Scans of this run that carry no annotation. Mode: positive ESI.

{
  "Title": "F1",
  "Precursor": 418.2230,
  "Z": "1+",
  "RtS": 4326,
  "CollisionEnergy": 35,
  "mz": [263.084, 267.171, 281.136, 369.232, 387.122, 399.380, 400.304],
  "RelativeIntensity": [2, 4, 6, 6, 100, 1, 2]
}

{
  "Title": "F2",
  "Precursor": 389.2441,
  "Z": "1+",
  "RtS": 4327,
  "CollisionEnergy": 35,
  "mz": [127.047, 129.983, 145.054, 150.033, 159.020, 177.137, 194.985, 196.081, 208.058, 210.997, 213.078, 215.121, 217.173, 225.080, 232.202, 243.262, 259.199, 260.224, 282.062, 306.308, 323.254, 326.401, 343.383, 344.307, 354.260, 361.366, 371.280, 372.292],
  "RelativeIntensity": [1, 5, 1, 3, 1, 5, 10, 39, 1, 2, 9, 6, 5, 15, 2, 5, 2, 29, 3, 2, 21, 3, 3, 9, 9, 22, 26, 100]
}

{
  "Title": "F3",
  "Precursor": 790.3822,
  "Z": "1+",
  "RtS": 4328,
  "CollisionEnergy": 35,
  "mz": [279.340, 312.080, 329.208, 384.171, 389.431, 401.333, 437.340, 469.466, 492.062, 497.210, 532.521, 533.454, 571.190, 617.259, 643.562, 644.778, 657.182, 660.125, 689.050, 735.376, 737.428, 754.326, 756.415, 757.569, 758.963, 771.609, 772.435],
  "RelativeIntensity": [22, 22, 22, 19, 20, 24, 20, 22, 28, 16, 26, 16, 12, 24, 22, 16, 16, 37, 20, 17, 39, 28, 36, 16, 25, 36, 100]
}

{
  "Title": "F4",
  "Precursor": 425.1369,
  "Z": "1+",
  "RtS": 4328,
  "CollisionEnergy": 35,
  "mz": [135.875, 155.146, 195.201, 207.186, 241.160, 251.085, 275.042, 281.172, 286.239, 293.197, 309.145, 311.214, 312.129, 353.417, 356.751, 365.286, 378.922, 381.402, 382.139, 406.338, 407.262, 409.307, 409.983, 416.248],
  "RelativeIntensity": [7, 8, 17, 5, 8, 5, 13, 10, 5, 5, 6, 10, 7, 8, 9, 8, 18, 60, 7, 65, 100, 9, 10, 23]
}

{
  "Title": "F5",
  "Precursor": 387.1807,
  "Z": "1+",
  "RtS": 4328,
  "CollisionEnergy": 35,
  "mz": [118.908, 119.935, 126.992, 128.005, 136.974, 145.057, 222.961, 224.166, 230.115, 233.107, 234.091, 245.089, 246.055, 249.273, 258.228, 259.052, 263.016, 264.060, 265.183, 266.233, 281.055, 282.168, 328.284, 342.178, 369.242, 370.299, 371.113, 379.861],
  "RelativeIntensity": [39, 17, 58, 13, 7, 17, 3, 3, 4, 12, 10, 19, 15, 4, 11, 3, 65, 51, 34, 36, 100, 70, 5, 5, 8, 27, 3, 3]
}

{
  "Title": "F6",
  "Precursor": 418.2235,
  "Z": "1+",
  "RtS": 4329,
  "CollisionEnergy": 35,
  "mz": [263.110, 266.955, 281.130, 369.229, 387.106, 400.188],
  "RelativeIntensity": [2, 3, 8, 7, 100, 2]
}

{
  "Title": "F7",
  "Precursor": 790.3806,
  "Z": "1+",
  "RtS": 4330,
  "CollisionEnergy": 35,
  "mz": [366.189, 403.145, 419.384, 454.358, 477.424, 517.120, 532.231, 549.948, 575.534, 578.299, 591.502, 596.044, 625.302, 638.620, 643.201, 654.536, 685.527, 704.377, 714.685, 717.170, 725.878, 730.068, 749.351, 758.631, 771.520, 772.604, 773.502, 781.309],
  "RelativeIntensity": [31, 26, 19, 33, 23, 19, 19, 19, 31, 19, 26, 27, 75, 22, 17, 19, 15, 23, 25, 30, 27, 24, 19, 41, 34, 100, 33, 43]
}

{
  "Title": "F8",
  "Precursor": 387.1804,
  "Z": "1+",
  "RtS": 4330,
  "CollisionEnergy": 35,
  "mz": [118.883, 120.041, 126.958, 127.986, 136.965, 144.973, 173.840, 203.934, 214.875, 223.135, 224.064, 232.980, 234.113, 245.066, 246.167, 249.132, 258.171, 262.991, 264.046, 265.165, 266.140, 281.073, 282.073, 342.336, 369.361, 370.341, 371.322, 379.666],
  "RelativeIntensity": [41, 13, 58, 15, 7, 18, 3, 5, 5, 5, 5, 15, 19, 12, 9, 4, 9, 57, 37, 30, 40, 100, 82, 4, 17, 20, 4, 3]
}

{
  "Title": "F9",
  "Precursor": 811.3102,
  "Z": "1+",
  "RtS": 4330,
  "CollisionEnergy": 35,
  "mz": [380.767, 421.035, 453.485, 462.335, 526.049, 533.274, 534.406, 544.842, 552.704, 553.590, 623.665, 625.274, 638.587, 646.484, 648.698, 678.980, 690.430, 691.528, 723.289, 736.574, 750.546, 766.258, 770.948, 774.827, 778.470, 782.641, 792.511, 793.154],
  "RelativeIntensity": [23, 14, 14, 18, 16, 12, 84, 12, 37, 19, 11, 27, 28, 33, 19, 13, 20, 14, 14, 12, 20, 17, 16, 12, 29, 23, 100, 12]
}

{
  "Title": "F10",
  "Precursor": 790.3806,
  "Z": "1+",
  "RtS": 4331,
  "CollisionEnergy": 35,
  "mz": [327.023, 404.298, 405.068, 423.111, 432.472, 463.217, 512.329, 553.629, 569.163, 598.322, 629.653, 633.091, 716.368, 729.575, 740.495, 755.499, 773.315, 774.697],
  "RelativeIntensity": [17, 15, 10, 15, 17, 8, 13, 9, 17, 26, 16, 21, 15, 15, 10, 30, 100, 15]
}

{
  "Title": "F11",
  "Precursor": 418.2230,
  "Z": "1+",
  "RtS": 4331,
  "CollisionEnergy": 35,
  "mz": [263.015, 265.071, 267.123, 281.130, 369.177, 387.168],
  "RelativeIntensity": [1, 2, 3, 6, 6, 100]
}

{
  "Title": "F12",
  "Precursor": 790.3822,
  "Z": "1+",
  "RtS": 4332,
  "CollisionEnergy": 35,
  "mz": [301.264, 303.748, 382.262, 414.319, 450.393, 488.489, 511.565, 560.292, 573.642, 582.278, 595.967, 615.011, 619.586, 626.253, 627.008, 636.113, 642.300, 669.964, 715.277, 725.838, 729.049, 743.953, 747.461, 753.785, 757.185, 758.601, 772.272, 774.880],
  "RelativeIntensity": [21, 24, 24, 24, 37, 39, 34, 41, 29, 22, 48, 24, 39, 24, 21, 51, 54, 55, 34, 41, 53, 29, 34, 54, 26, 77, 100, 29]
}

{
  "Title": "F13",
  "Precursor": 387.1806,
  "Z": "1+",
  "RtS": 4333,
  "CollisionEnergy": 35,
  "mz": [118.990, 119.976, 126.914, 127.982, 137.002, 137.966, 144.968, 196.937, 202.960, 215.171, 232.947, 233.947, 245.088, 245.988, 258.246, 263.042, 264.139, 265.156, 266.162, 281.083, 282.127, 284.223, 328.043, 342.411, 352.419, 360.414, 369.303, 370.202],
  "RelativeIntensity": [25, 6, 64, 16, 9, 3, 14, 2, 8, 2, 23, 10, 9, 9, 4, 52, 31, 23, 20, 100, 56, 1, 1, 2, 1, 1, 5, 8]
}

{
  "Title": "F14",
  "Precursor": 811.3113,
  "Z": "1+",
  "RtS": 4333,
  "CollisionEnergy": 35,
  "mz": [336.259, 337.015, 359.262, 406.474, 419.346, 443.500, 453.240, 473.072, 480.339, 498.996, 533.547, 534.420, 536.090, 560.559, 565.690, 569.418, 629.340, 630.810, 652.753, 673.770, 732.457, 747.688, 766.779, 774.861, 778.414, 782.670, 787.837, 792.566],
  "RelativeIntensity": [30, 32, 39, 25, 28, 44, 23, 23, 25, 23, 28, 100, 35, 37, 49, 45, 30, 25, 30, 38, 48, 45, 40, 37, 36, 32, 51, 72]
}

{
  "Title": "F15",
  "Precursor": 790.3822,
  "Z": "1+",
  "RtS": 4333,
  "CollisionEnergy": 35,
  "mz": [425.493, 445.233, 449.711, 456.727, 474.364, 482.859, 499.240, 507.365, 516.257, 571.488, 625.624, 645.509, 650.481, 660.744, 661.545, 691.656, 712.620, 754.585, 758.540, 773.560],
  "RelativeIntensity": [25, 30, 18, 27, 40, 42, 25, 30, 32, 25, 49, 37, 25, 27, 41, 20, 23, 28, 23, 100]
}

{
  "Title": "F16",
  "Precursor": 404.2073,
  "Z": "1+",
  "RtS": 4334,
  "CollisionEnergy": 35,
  "mz": [155.023, 172.914, 195.849, 211.014, 212.118, 217.103, 225.154, 232.123, 248.109, 263.293, 274.220, 275.286, 291.193, 341.314, 343.341, 344.324, 359.213, 360.360, 368.235, 369.307, 370.239, 372.407, 374.167, 376.388, 377.289, 387.347, 388.311, 396.090],
  "RelativeIntensity": [2, 1, 2, 11, 11, 3, 1, 1, 2, 1, 4, 10, 1, 3, 3, 1, 5, 4, 4, 14, 2, 2, 4, 12, 5, 100, 66, 8]
}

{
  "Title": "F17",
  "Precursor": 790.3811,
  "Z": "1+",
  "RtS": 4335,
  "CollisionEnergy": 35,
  "mz": [419.493, 441.132, 480.998, 533.397, 558.381, 581.492, 595.610, 611.976, 619.564, 621.534, 643.427, 661.539, 662.375, 671.537, 731.306, 746.412, 747.572, 755.353, 767.864, 773.156, 774.905],
  "RelativeIntensity": [37, 64, 31, 34, 29, 26, 21, 21, 18, 21, 26, 29, 53, 29, 31, 50, 34, 26, 56, 100, 47]
}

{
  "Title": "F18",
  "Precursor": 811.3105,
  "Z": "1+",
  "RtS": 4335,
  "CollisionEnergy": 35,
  "mz": [473.402, 501.025, 517.436, 528.419, 533.516, 534.625, 535.287, 551.490, 555.234, 570.189, 627.289, 674.366, 690.279, 700.503, 725.078, 737.135, 749.706, 774.570, 778.624, 792.417, 793.060],
  "RelativeIntensity": [24, 21, 22, 18, 17, 36, 36, 61, 15, 23, 24, 19, 20, 20, 38, 31, 49, 37, 20, 100, 22]
}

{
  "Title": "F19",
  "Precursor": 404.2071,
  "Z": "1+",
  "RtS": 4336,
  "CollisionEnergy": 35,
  "mz": [129.858, 151.087, 156.202, 174.072, 211.224, 212.141, 217.159, 233.113, 234.127, 235.157, 258.204, 274.076, 275.238, 287.243, 300.148, 314.224, 318.334, 341.243, 343.213, 359.283, 368.331, 369.334, 370.338, 376.334, 377.254, 387.426, 388.271, 396.337],
  "RelativeIntensity": [2, 2, 2, 2, 12, 11, 3, 2, 5, 5, 5, 2, 7, 2, 2, 2, 2, 3, 4, 6, 3, 10, 6, 9, 4, 100, 74, 3]
}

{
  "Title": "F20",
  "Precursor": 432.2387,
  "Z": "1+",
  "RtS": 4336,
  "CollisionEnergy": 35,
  "mz": [263.130, 265.007, 267.110, 281.123, 369.344, 387.126, 413.333, 414.277, 423.207],
  "RelativeIntensity": [2, 1, 3, 8, 6, 100, 1, 2, 1]
}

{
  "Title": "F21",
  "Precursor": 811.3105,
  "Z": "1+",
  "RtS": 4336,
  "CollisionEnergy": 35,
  "mz": [303.044, 517.470, 534.532, 536.450, 552.342, 553.370, 580.503, 584.250, 677.243, 696.793, 747.556, 773.875, 779.990, 793.646, 794.654],
  "RelativeIntensity": [68, 35, 35, 100, 82, 44, 28, 41, 81, 36, 54, 58, 51, 86, 69]
}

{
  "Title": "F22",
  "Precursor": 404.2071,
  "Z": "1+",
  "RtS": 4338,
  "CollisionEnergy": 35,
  "mz": [130.056, 164.955, 192.044, 211.051, 212.053, 213.114, 232.107, 258.217, 267.121, 274.145, 275.295, 300.233, 313.386, 341.386, 342.387, 358.281, 359.013, 359.985, 368.300, 369.360, 370.264, 375.206, 376.297, 377.391, 387.146, 388.211, 390.471, 396.035],
  "RelativeIntensity": [2, 1, 1, 7, 4, 2, 2, 2, 2, 2, 4, 2, 1, 2, 2, 4, 4, 2, 2, 10, 4, 2, 5, 6, 74, 100, 2, 6]
}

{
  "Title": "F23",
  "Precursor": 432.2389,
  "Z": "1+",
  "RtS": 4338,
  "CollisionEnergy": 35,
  "mz": [263.119, 267.126, 281.093, 369.185, 387.151, 413.160, 414.373],
  "RelativeIntensity": [3, 5, 8, 6, 100, 1, 2]
}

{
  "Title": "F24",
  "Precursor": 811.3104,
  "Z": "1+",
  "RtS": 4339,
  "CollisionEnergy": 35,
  "mz": [506.393, 516.429, 519.128, 533.374, 551.161, 552.355, 563.166, 565.107, 597.706, 725.207, 737.461, 768.149, 775.581, 779.576, 780.602, 794.476],
  "RelativeIntensity": [14, 20, 17, 11, 16, 16, 17, 31, 14, 25, 25, 36, 22, 20, 21, 100]
}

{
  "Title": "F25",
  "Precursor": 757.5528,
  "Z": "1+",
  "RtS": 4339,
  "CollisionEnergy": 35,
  "mz": [249.119, 366.877, 371.132, 414.035, 461.037, 479.433, 499.436, 500.268, 537.363, 553.127, 569.606, 573.780, 594.207, 608.649, 613.236, 619.555, 641.331, 658.385, 675.676, 711.132, 713.447, 721.395, 725.368, 730.034, 739.315, 740.194, 740.872],
  "RelativeIntensity": [13, 15, 31, 35, 27, 36, 13, 15, 17, 27, 25, 19, 19, 17, 19, 23, 32, 17, 30, 39, 42, 29, 37, 11, 100, 17, 46]
}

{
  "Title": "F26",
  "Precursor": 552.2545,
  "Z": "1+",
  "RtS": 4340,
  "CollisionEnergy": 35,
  "mz": [181.038, 310.158, 320.091, 372.331, 405.244, 423.127, 477.215, 534.338, 542.670],
  "RelativeIntensity": [1, 1, 1, 2, 100, 10, 8, 2, 1]
}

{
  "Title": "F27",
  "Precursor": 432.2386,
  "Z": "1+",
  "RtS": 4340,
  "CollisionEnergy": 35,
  "mz": [263.166, 265.179, 267.208, 281.174, 369.153, 387.133, 413.453],
  "RelativeIntensity": [3, 2, 4, 7, 5, 100, 1]
}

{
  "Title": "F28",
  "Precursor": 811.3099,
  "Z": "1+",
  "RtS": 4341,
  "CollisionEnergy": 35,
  "mz": [381.034, 424.461, 425.258, 462.531, 469.208, 502.539, 519.187, 536.322, 552.401, 560.455, 738.335, 747.305, 752.680, 776.696, 783.497, 789.131, 793.225, 794.225],
  "RelativeIntensity": [32, 24, 100, 27, 29, 22, 27, 34, 24, 34, 49, 44, 17, 40, 22, 38, 24, 71]
}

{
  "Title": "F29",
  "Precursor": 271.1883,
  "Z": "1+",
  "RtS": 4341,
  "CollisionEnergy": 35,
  "mz": [109.068, 119.090, 142.940, 145.069, 153.052, 155.157, 157.162, 169.163, 170.805, 171.989, 183.009, 184.139, 197.097, 200.177, 202.915, 211.269, 213.183, 215.238, 220.091, 225.105, 228.997, 229.762, 230.868, 239.020, 243.147, 253.175, 255.812, 258.840],
  "RelativeIntensity": [4, 9, 10, 2, 21, 2, 9, 4, 2, 3, 3, 3, 8, 3, 10, 8, 3, 5, 4, 20, 6, 5, 3, 3, 17, 100, 2, 4]
}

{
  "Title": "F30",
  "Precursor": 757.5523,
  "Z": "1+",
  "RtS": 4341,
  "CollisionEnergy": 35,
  "mz": [347.281, 419.340, 425.184, 479.232, 481.475, 497.453, 517.033, 546.255, 552.192, 575.248, 593.077, 595.489, 608.494, 609.201, 619.107, 620.245, 624.737, 628.279, 641.383, 659.553, 667.674, 710.804, 714.648, 722.702, 725.295, 734.230, 738.898, 739.697],
  "RelativeIntensity": [31, 37, 26, 31, 37, 89, 26, 39, 29, 34, 43, 57, 34, 31, 29, 26, 26, 22, 76, 20, 23, 60, 45, 23, 100, 31, 64, 50]
}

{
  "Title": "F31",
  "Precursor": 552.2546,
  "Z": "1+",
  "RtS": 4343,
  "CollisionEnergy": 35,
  "mz": [181.006, 243.139, 274.129, 310.123, 372.305, 405.192, 423.095, 476.733, 477.343, 534.316, 542.862],
  "RelativeIntensity": [2, 1, 1, 1, 2, 100, 11, 2, 7, 3, 1]
}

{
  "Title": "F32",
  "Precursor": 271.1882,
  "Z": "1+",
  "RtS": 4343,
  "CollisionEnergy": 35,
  "mz": [95.065, 101.929, 128.841, 130.916, 143.102, 145.084, 153.018, 157.054, 160.950, 170.996, 172.974, 175.143, 177.041, 183.175, 184.098, 199.038, 203.156, 211.112, 213.227, 214.961, 225.117, 229.237, 229.962, 235.208, 242.231, 253.243, 256.253, 262.196],
  "RelativeIntensity": [2, 4, 2, 2, 6, 5, 35, 11, 3, 6, 2, 5, 5, 5, 5, 5, 8, 6, 4, 4, 15, 17, 7, 5, 3, 100, 6, 4]
}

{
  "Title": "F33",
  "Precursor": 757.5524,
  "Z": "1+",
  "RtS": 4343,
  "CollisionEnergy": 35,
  "mz": [351.176, 444.415, 453.327, 501.403, 519.343, 558.940, 583.681, 585.311, 594.398, 595.393, 604.375, 610.016, 641.985, 653.331, 655.023, 683.322, 692.465, 697.230, 713.467, 721.273, 728.534, 739.278, 740.469, 747.841],
  "RelativeIntensity": [21, 12, 16, 41, 24, 15, 25, 12, 32, 21, 15, 38, 16, 15, 18, 23, 18, 34, 11, 22, 15, 100, 33, 25]
}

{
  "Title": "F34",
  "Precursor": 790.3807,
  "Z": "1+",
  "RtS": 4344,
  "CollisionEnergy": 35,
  "mz": [405.336, 450.242, 463.385, 547.443, 598.595, 599.488, 604.229, 612.077, 624.636, 639.610, 645.409, 660.721, 663.438, 672.358, 693.984, 716.344, 730.148, 738.718, 748.404, 750.896, 755.662, 761.664, 772.762, 774.225, 774.898, 775.917, 777.594],
  "RelativeIntensity": [14, 16, 12, 8, 24, 34, 22, 18, 24, 16, 16, 16, 13, 12, 11, 11, 22, 19, 18, 18, 11, 18, 13, 100, 21, 13, 27]
}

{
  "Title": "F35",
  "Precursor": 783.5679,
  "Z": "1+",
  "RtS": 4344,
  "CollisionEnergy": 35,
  "mz": [286.960, 378.887, 441.337, 479.134, 499.542, 501.304, 508.568, 518.877, 530.809, 590.139, 591.730, 610.474, 651.591, 659.415, 671.999, 688.289, 737.267, 747.145, 750.579, 754.752, 764.772, 765.428, 766.098],
  "RelativeIntensity": [14, 22, 14, 20, 19, 34, 24, 10, 19, 41, 18, 21, 31, 24, 38, 19, 19, 19, 88, 24, 42, 100, 19]
}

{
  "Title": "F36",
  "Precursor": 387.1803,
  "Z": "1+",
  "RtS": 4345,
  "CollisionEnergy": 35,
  "mz": [118.966, 126.980, 136.991, 145.028, 157.074, 173.065, 185.065, 203.054, 214.756, 223.202, 233.107, 245.088, 262.981, 265.181, 281.104, 283.113, 326.316, 368.218, 369.263],
  "RelativeIntensity": [29, 40, 9, 11, 2, 2, 1, 5, 2, 3, 19, 15, 57, 28, 100, 1, 1, 2, 12]
}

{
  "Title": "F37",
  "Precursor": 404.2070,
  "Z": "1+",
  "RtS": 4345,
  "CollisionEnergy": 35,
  "mz": [137.071, 165.048, 191.142, 211.095, 225.237, 231.136, 234.197, 251.116, 265.243, 274.235, 275.270, 331.268, 340.354, 341.194, 357.290, 359.311, 368.411, 369.399, 375.385, 376.196, 387.256, 395.664],
  "RelativeIntensity": [1, 2, 1, 8, 1, 2, 3, 1, 1, 7, 1, 2, 3, 2, 2, 5, 5, 2, 9, 3, 100, 1]
}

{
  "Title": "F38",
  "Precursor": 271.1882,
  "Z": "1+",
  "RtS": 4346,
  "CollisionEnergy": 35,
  "mz": [97.042, 113.103, 120.903, 123.029, 137.110, 142.960, 145.141, 147.023, 153.020, 153.824, 157.072, 162.977, 171.069, 180.963, 183.058, 184.092, 184.958, 203.000, 210.248, 214.993, 225.150, 227.124, 229.156, 230.154, 235.256, 243.103, 253.212, 268.230],
  "RelativeIntensity": [4, 2, 5, 2, 3, 6, 2, 3, 24, 5, 9, 3, 2, 2, 9, 2, 2, 13, 6, 5, 15, 6, 13, 5, 2, 3, 100, 3]
}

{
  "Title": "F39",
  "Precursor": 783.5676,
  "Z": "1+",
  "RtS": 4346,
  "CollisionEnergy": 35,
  "mz": [379.361, 397.057, 420.774, 471.194, 480.188, 505.243, 523.232, 530.460, 543.187, 594.032, 639.212, 649.912, 651.227, 654.765, 693.747, 708.103, 723.477, 739.295, 756.485, 760.653, 765.293, 766.649, 768.374],
  "RelativeIntensity": [23, 23, 19, 52, 21, 25, 19, 25, 27, 31, 21, 30, 40, 32, 33, 17, 63, 57, 37, 37, 100, 27, 29]
}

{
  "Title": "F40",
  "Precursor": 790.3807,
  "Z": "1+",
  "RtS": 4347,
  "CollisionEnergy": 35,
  "mz": [357.206, 386.659, 425.807, 450.250, 465.437, 467.355, 503.784, 513.278, 527.354, 544.502, 582.185, 599.108, 614.508, 636.460, 646.188, 649.965, 660.475, 672.107, 688.938, 709.519, 718.466, 745.989, 760.409, 761.061, 762.267, 773.390, 774.230],
  "RelativeIntensity": [26, 28, 33, 52, 45, 20, 31, 28, 32, 20, 23, 98, 20, 49, 55, 52, 61, 26, 26, 26, 70, 42, 34, 70, 38, 82, 100]
}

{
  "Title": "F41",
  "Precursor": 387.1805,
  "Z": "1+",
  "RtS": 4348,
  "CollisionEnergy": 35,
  "mz": [118.902, 126.838, 129.070, 137.041, 144.971, 157.035, 173.041, 185.126, 203.031, 214.851, 221.162, 223.093, 233.070, 245.055, 258.296, 262.977, 265.076, 281.067, 283.252, 341.139, 359.365, 369.332, 370.325],
  "RelativeIntensity": [29, 38, 1, 10, 13, 2, 2, 1, 4, 4, 1, 3, 16, 14, 2, 51, 23, 100, 1, 2, 1, 11, 2]
}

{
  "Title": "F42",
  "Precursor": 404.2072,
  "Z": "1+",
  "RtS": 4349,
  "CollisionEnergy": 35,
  "mz": [153.015, 164.970, 173.086, 176.175, 190.904, 211.075, 231.105, 274.322, 276.322, 282.290, 341.233, 359.217, 367.358, 368.216, 369.303, 375.412, 376.298, 385.379, 387.154, 394.743],
  "RelativeIntensity": [1, 1, 2, 1, 1, 4, 1, 7, 1, 1, 3, 2, 2, 1, 3, 4, 5, 6, 100, 1]
}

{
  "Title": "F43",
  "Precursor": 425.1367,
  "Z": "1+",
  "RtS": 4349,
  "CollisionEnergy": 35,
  "mz": [129.887, 147.015, 184.103, 225.135, 226.053, 278.049, 280.034, 298.149, 299.183, 303.305, 318.296, 319.389, 323.977, 331.271, 352.395, 359.219, 364.420, 367.203, 370.655, 371.326, 378.239, 379.255, 383.324, 388.131, 389.203, 406.243, 407.279, 416.307],
  "RelativeIntensity": [6, 9, 4, 24, 9, 6, 4, 6, 3, 3, 11, 2, 2, 2, 12, 3, 3, 7, 3, 3, 71, 8, 5, 2, 8, 100, 39, 3]
}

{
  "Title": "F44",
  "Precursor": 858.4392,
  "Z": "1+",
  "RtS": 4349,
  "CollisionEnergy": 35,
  "mz": [517.469, 584.570, 628.475, 646.438, 660.516, 682.499, 705.512, 733.405, 790.495, 808.375, 826.458, 840.619],
  "RelativeIntensity": [2, 1, 4, 2, 1, 1, 2, 3, 1, 12, 100, 1]
}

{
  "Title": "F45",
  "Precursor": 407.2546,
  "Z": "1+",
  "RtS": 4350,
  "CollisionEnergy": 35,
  "mz": [130.011, 146.982, 196.144, 208.133, 225.196, 227.074, 231.093, 260.178, 261.274, 278.345, 326.380, 343.410, 344.356, 346.405, 347.364, 354.314, 361.376, 362.395, 371.352, 372.286, 375.390, 379.356, 389.256, 390.316],
  "RelativeIntensity": [2, 1, 3, 1, 1, 2, 2, 11, 4, 4, 7, 3, 2, 2, 4, 4, 3, 3, 100, 35, 1, 3, 70, 48]
}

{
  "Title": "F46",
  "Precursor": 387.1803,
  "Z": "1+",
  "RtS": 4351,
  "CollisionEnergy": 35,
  "mz": [118.910, 126.948, 134.834, 137.057, 144.995, 157.127, 172.992, 203.137, 215.045, 221.025, 223.217, 233.016, 245.058, 263.084, 265.163, 281.067, 326.286, 368.063, 369.223, 370.178, 377.944],
  "RelativeIntensity": [28, 36, 1, 10, 11, 3, 2, 4, 1, 2, 4, 18, 15, 59, 25, 100, 2, 2, 19, 2, 1]
}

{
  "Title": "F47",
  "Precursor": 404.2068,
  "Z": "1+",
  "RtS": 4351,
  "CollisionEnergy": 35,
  "mz": [195.771, 209.934, 211.098, 274.241, 275.238, 278.273, 300.292, 315.945, 341.320, 343.267, 355.355, 359.351, 367.390, 368.403, 369.359, 372.422, 376.375, 385.377, 386.461, 387.190, 387.998, 395.384],
  "RelativeIntensity": [1, 1, 3, 6, 3, 2, 2, 1, 4, 1, 2, 1, 1, 3, 4, 1, 1, 8, 40, 100, 1, 2]
}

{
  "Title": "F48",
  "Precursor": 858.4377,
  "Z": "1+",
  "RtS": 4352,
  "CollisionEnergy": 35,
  "mz": [516.522, 517.489, 584.551, 628.490, 646.456, 660.458, 705.528, 733.530, 762.491, 764.615, 790.569, 808.571, 825.895, 826.541, 840.432],
  "RelativeIntensity": [2, 2, 1, 5, 3, 3, 2, 3, 1, 1, 1, 11, 15, 100, 1]
}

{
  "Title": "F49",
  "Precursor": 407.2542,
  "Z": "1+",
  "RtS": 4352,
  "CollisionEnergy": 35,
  "mz": [129.971, 146.966, 196.029, 207.986, 224.996, 227.207, 231.093, 260.229, 261.217, 278.259, 325.791, 343.279, 344.350, 346.651, 347.361, 354.335, 361.345, 362.334, 371.311, 372.265, 379.430, 389.245, 390.325],
  "RelativeIntensity": [2, 1, 3, 1, 1, 1, 1, 9, 3, 5, 1, 4, 2, 2, 3, 3, 3, 2, 100, 33, 1, 71, 45]
}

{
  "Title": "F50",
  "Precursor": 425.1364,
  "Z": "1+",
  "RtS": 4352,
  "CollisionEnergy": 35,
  "mz": [174.087, 213.882, 225.076, 226.135, 268.137, 280.131, 282.160, 286.103, 298.033, 299.828, 302.138, 311.313, 318.247, 320.167, 335.206, 351.119, 352.267, 353.335, 378.279, 379.328, 388.095, 389.306, 395.369, 406.215, 407.272, 408.301, 415.741, 416.409],
  "RelativeIntensity": [4, 2, 9, 6, 3, 6, 3, 2, 3, 2, 2, 2, 14, 3, 2, 4, 10, 2, 84, 10, 2, 9, 2, 100, 45, 5, 2, 5]
}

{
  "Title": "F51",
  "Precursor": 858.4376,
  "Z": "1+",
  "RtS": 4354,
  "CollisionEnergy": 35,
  "mz": [499.364, 516.611, 517.551, 628.407, 646.504, 660.434, 705.521, 733.505, 764.404, 790.623, 808.464, 826.443],
  "RelativeIntensity": [1, 1, 1, 4, 3, 2, 2, 3, 2, 1, 10, 100]
}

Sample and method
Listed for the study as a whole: Petroselinum crispum, blank sample
Mass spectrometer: LTQ-FT (Thermo Fisher Scientific)
Run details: cultivar: Paramount; organism: Petroselinum crispum; treatment: cultivation shelf grown, 34S labeled; tissue: root
Title: LC-MS analysis of parsley
